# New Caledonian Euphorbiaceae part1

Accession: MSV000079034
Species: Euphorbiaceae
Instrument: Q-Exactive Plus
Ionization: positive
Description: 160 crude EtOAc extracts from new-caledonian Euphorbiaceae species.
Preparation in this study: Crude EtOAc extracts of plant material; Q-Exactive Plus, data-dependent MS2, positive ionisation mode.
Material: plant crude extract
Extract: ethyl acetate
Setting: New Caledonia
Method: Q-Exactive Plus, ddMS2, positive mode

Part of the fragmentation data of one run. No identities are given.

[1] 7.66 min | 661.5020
337.2345 100
338.2378 10
347.2551 11
365.2658 9
661.5004 42

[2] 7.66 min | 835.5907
81.0703 4
95.0859 4
347.2552 18
365.2662 41
366.2697 5
403.2823 11
421.2923 24
422.2953 5
437.2876 5
493.3124 4
745.5588 100
746.5621 32
835.5909 6

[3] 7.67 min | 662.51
81.0703 3
319.2254 4
337.2347 100
338.2382 36
339.2416 3
347.2554 11
348.2586 4
365.2662 32
366.2692 14
662.5042 35

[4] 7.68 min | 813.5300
138.0286 5
184.0732 9
235.1306 11
291.1563 7
347.2555 21
403.2811 18
475.3029 29
476.3071 5
517.3497 8
531.3660 7
545.3817 5
615.4231 100
616.4272 24
633.4343 8

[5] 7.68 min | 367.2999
81.0704 73
95.0859 63
107.0858 49
109.1014 56
111.0806 53
121.1013 51
133.1012 52
135.1168 66
147.1167 77
149.1326 53
159.1168 64
161.1324 100
175.1481 51
349.2882 59

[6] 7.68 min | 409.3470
69.0705 56
81.0704 81
95.0859 100
107.0859 49
109.1015 75
121.1013 53
133.1011 43
135.1170 58
147.1168 84
149.1324 51
159.1168 55
161.1325 92
175.1480 39
349.2888 49

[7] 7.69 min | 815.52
81.0705 5
184.0732 18
235.1304 11
291.1576 7
347.2556 18
348.2588 8
403.2815 15
404.2853 7
475.3026 21
476.3061 10
545.3842 5
615.4230 100
616.4262 80
617.4294 25

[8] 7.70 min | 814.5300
184.0734 7
235.1302 6
291.1567 5
347.2556 14
348.2611 3
403.2818 8
475.3040 7
615.4233 100
616.4265 57
617.4329 7
629.4398 5

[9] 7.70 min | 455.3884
69.0705 46
81.0704 57
83.0861 41
93.0703 29
95.0860 100
97.1016 53
107.0858 69
109.1015 96
119.0858 30
121.1014 63
123.1169 66
133.1014 34
135.1169 50
149.1325 41

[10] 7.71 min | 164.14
72.9376 20
90.9480 8
113.9638 79
131.9742 22
164.1432 100

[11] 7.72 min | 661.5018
81.0706 4
95.0861 4
184.0742 4
319.2235 17
337.2348 38
338.2413 4
347.2549 8
365.2662 100
366.2701 13
661.5021 71

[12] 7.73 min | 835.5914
95.0862 4
347.2567 10
365.2675 27
366.2725 4
403.2841 6
421.2940 17
437.2904 4
615.4629 3
745.5612 100
746.5649 33
835.5942 7

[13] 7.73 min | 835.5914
63.9378 4
81.0705 5
95.0863 4
347.2565 14
348.2610 4
365.2677 43
366.2713 13
403.2821 9
421.2940 22
422.2973 9
437.2869 6
745.5613 100
746.5648 96
747.5687 17

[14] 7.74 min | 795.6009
67.0554 61
69.0711 20
71.0867 23
79.0555 19
81.0711 97
83.0867 24
93.0710 30
95.0867 100
107.0868 24
109.1023 42
113.0972 18
121.1023 32
123.1180 19
135.1180 23

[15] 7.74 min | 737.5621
67.0555 3
81.0711 5
93.0712 2
95.0867 7
109.1026 3
321.2458 2
339.2536 14
365.2692 23
366.2728 3
395.2790 8
421.2963 19
422.3004 3
607.4617 4
737.5601 100

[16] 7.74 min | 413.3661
67.0555 50
69.0712 28
71.0869 68
81.0712 94
83.0868 26
85.1025 33
95.0869 100
99.0819 27
109.1026 55
113.0975 24
121.1023 27
123.1181 23
135.1182 19
161.1343 20

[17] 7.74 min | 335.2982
55.0555 7
67.0555 67
69.0712 16
81.0712 100
83.0868 12
93.0712 12
95.0869 100
107.0869 10
109.1025 49
121.1025 13
123.1182 19
135.1183 10
137.1338 8
149.1340 7

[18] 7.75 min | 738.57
63.9202 6
67.0556 9
69.0711 5
81.0713 12
95.0869 13
109.1028 6
339.2542 22
340.2579 6
365.2704 43
366.2741 13
395.2813 13
421.2971 25
422.2999 11
738.5653 100

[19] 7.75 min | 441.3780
95.0870 88
107.0871 61
109.1027 100
119.0870 54
121.1027 80
123.1184 49
133.1027 77
135.1183 84
147.1184 71
149.1341 94
161.1342 67
189.1658 51
203.1815 54
217.1975 46

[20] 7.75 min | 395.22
67.0555 16
71.0869 29
81.0713 32
95.0870 28
98.0978 100
109.1026 18
116.9734 24
158.9967 27
173.0126 37
174.9918 41
177.0075 21
185.0126 17
189.0076 47
311.1205 51

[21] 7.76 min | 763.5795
64.0589 3
81.0713 4
95.0870 5
365.2705 90
366.2740 10
421.2973 50
422.3008 7
633.4788 7
763.5781 100

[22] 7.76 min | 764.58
67.0556 3
81.0713 5
95.0870 6
109.1026 4
365.2705 100
366.2738 32
421.2974 50
422.3007 22
633.4770 6
634.4807 6
764.5817 81

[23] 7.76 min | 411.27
57.0712 6
67.0557 6
69.0713 6
81.0714 30
83.0869 8
91.0558 5
93.0715 8
95.0873 23
107.0869 6
109.1029 25
121.1031 6
133.1026 6
375.2907 100
376.2935 20

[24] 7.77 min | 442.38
95.0872 89
107.0872 64
109.1029 100
119.0873 60
121.1029 84
123.1186 53
133.1030 82
135.1186 91
147.1187 67
149.1344 98
161.1346 65
189.1663 49
203.1823 43
217.1980 46

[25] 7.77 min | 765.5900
67.0557 4
81.0714 8
95.0872 7
109.1030 4
365.2711 98
366.2745 98
367.2776 19
421.2981 45
422.3015 57
423.3047 13
634.4821 14
635.4838 5
765.5858 100

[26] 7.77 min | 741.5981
67.0557 54
69.0714 21
71.0871 27
81.0715 93
83.0871 22
85.1028 29
93.0715 21
95.0872 100
99.0821 29
109.1029 51
113.0978 32
121.1029 25
123.1186 22
307.2671 18

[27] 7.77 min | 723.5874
67.0557 72
69.0714 20
79.0558 24
81.0715 100
83.0871 20
93.0715 48
95.0872 100
107.0873 40
109.1029 49
121.1029 46
123.1186 22
135.1186 36
149.1344 24
289.2563 30

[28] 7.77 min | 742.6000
67.0556 56
69.0713 21
71.0869 29
81.0713 94
83.0869 24
85.1026 29
93.0713 21
95.0870 100
99.0819 28
107.0870 19
109.1026 51
113.0976 32
121.1026 25
123.1183 22

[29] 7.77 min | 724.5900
67.0556 72
69.0712 19
79.0556 24
81.0713 100
93.0713 44
95.0869 99
107.0870 36
109.1026 41
121.1026 43
123.1183 20
131.0870 19
135.1183 32
149.1341 22
289.2556 27

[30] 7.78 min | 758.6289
67.0556 7
71.0869 3
81.0713 11
85.1026 4
86.0978 13
95.0869 15
109.1027 7
113.0975 6
121.1026 4
123.1188 3
125.0014 4
184.0753 100
185.0791 4
307.2661 4

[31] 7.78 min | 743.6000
67.0559 54
69.0715 21
71.0872 27
81.0716 89
83.0872 22
85.1030 30
93.0717 21
95.0873 100
96.0907 24
99.0823 24
109.1031 46
113.0980 31
121.1031 23
123.1188 19

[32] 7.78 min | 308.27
55.0558 12
67.0558 81
68.0592 8
69.0715 17
81.0716 100
82.0749 12
83.0872 11
93.0716 9
95.0873 91
96.0907 13
107.0875 8
109.1031 36
121.1031 9
123.1188 16

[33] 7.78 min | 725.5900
67.0559 73
69.0715 22
79.0559 25
81.0716 100
82.0749 20
93.0717 48
95.0873 96
96.0907 22
107.0874 35
109.1031 42
121.1031 41
135.1188 30
149.1347 20
290.2602 18

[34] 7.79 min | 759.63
67.0559 9
71.0871 5
81.0716 17
83.0872 5
85.1029 6
86.0982 14
95.0873 19
99.0823 6
109.1031 10
113.0980 6
125.0017 6
184.0760 100
185.0797 10
307.2677 5

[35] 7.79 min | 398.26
55.0558 33
67.0558 71
69.0715 36
71.0872 37
81.0716 100
83.0874 34
93.0716 31
95.0874 98
107.0873 26
109.1030 43
189.0084 29
267.1094 58
285.1187 43
379.1989 67

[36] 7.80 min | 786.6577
67.0558 24
71.0871 12
81.0716 42
83.0871 12
85.1029 14
86.0981 19
95.0873 49
99.0821 19
109.1031 29
113.0979 20
123.1189 12
184.0760 100
185.0796 14
307.2684 17

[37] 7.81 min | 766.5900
64.0349 6
67.0558 4
81.0716 7
95.0874 10
365.2718 40
366.2751 62
367.2782 38
368.2814 8
421.2989 16
422.3020 34
423.3047 26
424.3083 7
635.4864 13
766.5900 100

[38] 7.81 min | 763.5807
64.0315 9
365.2716 56
366.2750 7
421.2989 29
422.2981 4
633.4776 7
763.5808 100

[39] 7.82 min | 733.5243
138.0291 9
184.0739 13
211.0577 11
349.1991 13
365.2671 50
421.2938 28
437.2899 11
493.3144 63
494.3189 10
507.3303 20
549.3780 21
645.4348 100
646.4382 18
733.5219 8

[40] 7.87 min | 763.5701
95.0856 3
365.2657 53
366.2682 7
421.2919 33
422.2968 4
633.4692 5
763.5685 100

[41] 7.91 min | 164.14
72.9376 26
90.9481 8
113.9638 88
131.9742 22
164.1432 100

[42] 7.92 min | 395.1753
57.0705 3
81.0704 3
98.0968 100
99.1000 3
109.1016 4
182.1539 16
311.1171 54
312.1201 5
395.1746 3

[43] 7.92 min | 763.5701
81.0705 3
95.0857 2
184.0733 2
365.2663 51
366.2697 6
421.2926 26
422.2933 3
633.4692 6
763.5692 100

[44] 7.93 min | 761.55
60.0814 4
86.0969 15
124.9999 6
184.0733 100
185.0769 15
186.0778 6
347.2561 6
363.2509 9
365.2659 9
419.2768 4
421.2919 5
761.5540 31

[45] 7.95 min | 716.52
57.0705 18
67.0547 21
71.0860 17
81.0703 33
86.0968 13
95.0857 31
109.1012 16
184.0730 97
317.2079 52
318.2120 13
365.2657 44
373.2337 21
421.2917 31
716.5148 100

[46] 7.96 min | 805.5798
81.0703 4
95.0857 5
184.0730 4
347.2555 9
365.2659 39
366.2690 5
403.2820 6
407.2769 19
421.2923 20
463.3027 10
633.4691 4
745.5580 100
746.5612 30
805.5786 49

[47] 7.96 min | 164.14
72.9376 20
90.9480 6
113.9638 74
131.9741 18
164.1432 100

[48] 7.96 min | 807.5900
365.2658 29
366.2692 27
367.2728 6
407.2766 12
408.2798 15
421.2921 14
422.2951 18
463.3022 6
464.3065 8
745.5573 6
746.5614 100
747.5645 49
748.5676 6
807.5858 27

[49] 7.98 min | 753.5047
319.2242 12
365.2659 28
366.2699 3
375.2508 6
421.2922 18
422.2986 3
587.4260 3
717.5270 100
718.5309 29

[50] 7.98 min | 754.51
81.0704 4
95.0860 5
319.2243 15
365.2662 35
366.2697 9
375.2510 7
421.2922 24
422.2962 7
587.4288 5
717.5272 100
718.5309 64
719.5358 10

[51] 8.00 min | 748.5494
63.8861 22
67.0548 58
81.0704 94
83.0861 22
85.1016 23
93.0704 23
95.0859 100
99.0809 22
107.0859 23
109.1014 53
113.0964 30
121.1013 30
123.1168 24
135.1169 24

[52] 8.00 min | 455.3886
69.0705 53
81.0704 57
83.0860 49
93.0703 36
95.0859 92
97.1015 53
107.0858 72
109.1015 100
119.0857 32
121.1014 63
123.1169 68
133.1012 33
135.1169 54
149.1325 42

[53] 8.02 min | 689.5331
184.0734 5
347.2558 15
365.2663 100
366.2696 13
689.5327 40

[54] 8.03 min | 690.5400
184.0729 7
347.2549 13
348.2583 5
365.2655 100
366.2688 32
690.5345 25

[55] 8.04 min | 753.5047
81.0700 5
95.0856 4
319.2216 4
337.2335 43
338.2359 4
347.2548 12
365.2653 10
393.2597 23
403.2814 6
421.2879 5
587.4229 4
717.5245 100
718.5284 33

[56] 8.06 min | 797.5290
67.0550 4
81.0705 3
86.0971 5
95.0862 4
184.0736 25
363.2510 35
364.2547 4
365.2670 31
366.2708 5
419.2775 16
421.2931 18
761.5553 100
762.5582 30

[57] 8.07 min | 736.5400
138.0287 52
211.0576 55
295.1512 35
349.1982 63
350.2028 21
365.2661 68
366.2695 21
379.2086 31
421.2931 43
437.2891 28
493.3134 100
494.3171 43
507.3285 28
521.3450 23

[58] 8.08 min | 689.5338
184.0734 17
347.2561 13
353.2313 4
365.2664 100
366.2696 13
689.5323 42

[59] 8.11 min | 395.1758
57.0706 3
98.0969 100
99.1000 3
182.1541 15
311.1173 53
312.1198 5

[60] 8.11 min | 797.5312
184.0734 21
381.2612 47
382.2649 5
437.2879 21
761.5541 100
762.5574 33
